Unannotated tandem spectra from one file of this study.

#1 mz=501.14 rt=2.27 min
strong (>30%): 121.03
medium (5-30%): 52.31 60.79 61.32 67.83 90.98 95.59 124.94 220.06

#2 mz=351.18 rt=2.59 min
strong (>30%): 68.78 77.70 103.54 109.07 158.79 220.05 265.85 303.09

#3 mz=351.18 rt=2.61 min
strong (>30%): 291.16 351.18
medium (5-30%): 216.52 216.55
weak (<5%): 52.93 53.65 67.48 104.53 123.21 133.10 160.81 273.15

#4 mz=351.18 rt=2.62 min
strong (>30%): 57.80 89.45 99.13 108.81 167.59 176.46 183.93 220.05 271.87

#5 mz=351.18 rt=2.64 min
strong (>30%): 291.16 351.18
medium (5-30%): 216.53
weak (<5%): 53.43 58.60 66.21 74.19 106.48 180.05 243.13 273.15 351.13

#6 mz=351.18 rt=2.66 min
strong (>30%): 136.90 220.05

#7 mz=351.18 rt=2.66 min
strong (>30%): 291.16 351.18
medium (5-30%): 75.07 93.27 105.14 216.54 257.02
weak (<5%): 97.54

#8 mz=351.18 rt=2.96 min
strong (>30%): 291.16 351.18
medium (5-30%): 216.52 216.54
weak (<5%): 105.42 177.04 183.08 245.15 299.26 325.65

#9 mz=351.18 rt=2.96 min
strong (>30%): 291.16 351.17
medium (5-30%): 59.36 64.60 117.59 145.27 152.34 166.07 220.04

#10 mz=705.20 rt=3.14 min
strong (>30%): 423.13
medium (5-30%): 167.03 304.26 323.07 405.11
weak (<5%): 55.52 78.62 115.64 136.98 177.77 423.06 705.21

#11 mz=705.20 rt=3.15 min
strong (>30%): 109.45 128.65 220.05

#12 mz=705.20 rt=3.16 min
strong (>30%): 50.13 50.96 59.68 83.87 91.48 176.38 220.05 242.40 249.13

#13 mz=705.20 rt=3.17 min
strong (>30%): 423.12
medium (5-30%): 304.24 323.07 405.12
weak (<5%): 58.80 66.71 112.90 152.56 153.46 160.03 177.44 262.01 488.72 541.20 597.73

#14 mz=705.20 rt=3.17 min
strong (>30%): 53.87 61.91 75.29 79.59 92.16 94.54 98.42 110.19 220.04 582.38

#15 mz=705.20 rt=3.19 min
strong (>30%): 64.04 68.28 189.43 220.04 294.33 427.81 522.05

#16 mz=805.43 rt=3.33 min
strong (>30%): 643.38 805.43
medium (5-30%): 185.04 304.25 599.39
weak (<5%): 59.10 67.47 89.73 91.19 94.96 104.34 187.80 189.65 189.66 342.10 752.23

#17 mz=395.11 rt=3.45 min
strong (>30%): 67.04 112.59 216.04 216.07 304.26 317.26 343.40
medium (5-30%): 56.04 158.04 310.56

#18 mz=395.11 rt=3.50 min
strong (>30%): 216.07 395.11
medium (5-30%): 51.12 53.88 58.84 63.06 128.18 221.99 372.28

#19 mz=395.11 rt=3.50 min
strong (>30%): 53.61 58.45 78.07 79.40 97.15 97.76 142.02 220.04 253.65 268.89

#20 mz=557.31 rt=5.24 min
strong (>30%): 50.58 55.15 59.70 61.50 86.61 120.54 126.25 178.87 220.04 225.13

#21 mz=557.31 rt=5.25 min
strong (>30%): 60.35 64.48 87.04 90.24 90.66 103.03 191.33 220.04 442.33

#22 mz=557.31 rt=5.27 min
strong (>30%): 214.98 557.31
medium (5-30%): 51.76 51.98 98.94 205.13 215.00 304.25 333.32 521.19

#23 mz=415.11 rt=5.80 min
strong (>30%): 119.09
medium (5-30%): 58.19 72.49 86.96 116.03 197.63 220.04 248.92

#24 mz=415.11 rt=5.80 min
strong (>30%): 119.09 215.87
medium (5-30%): 53.05 75.93 82.62 134.60 251.07 288.03

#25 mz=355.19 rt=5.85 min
strong (>30%): 120.02 355.19
medium (5-30%): 189.09
weak (<5%): 53.71 74.44 74.73 75.80 85.23 122.00 134.28 154.23 188.08 208.28 220.05 327.19 342.46

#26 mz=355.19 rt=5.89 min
strong (>30%): 120.02 355.19
medium (5-30%): 50.33 70.97 103.16 104.59 212.31 218.87 236.86 245.53 306.57
weak (<5%): 80.66

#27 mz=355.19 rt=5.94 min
strong (>30%): 120.02 355.19
medium (5-30%): 51.51 57.10 72.05 97.64 99.84 152.14 188.68 200.12 220.05 336.13

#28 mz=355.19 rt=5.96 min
strong (>30%): 50.73 64.81 86.64 138.81 141.01 156.21 178.85 186.73 189.09 207.01 220.06 334.63

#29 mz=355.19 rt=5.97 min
strong (>30%): 355.19
weak (<5%): 120.02 147.95 184.03 189.09 199.25 216.49 308.90 327.19

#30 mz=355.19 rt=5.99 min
strong (>30%): 53.28 63.68 82.89 84.74 85.03 114.63 125.48 218.87 288.17 330.17
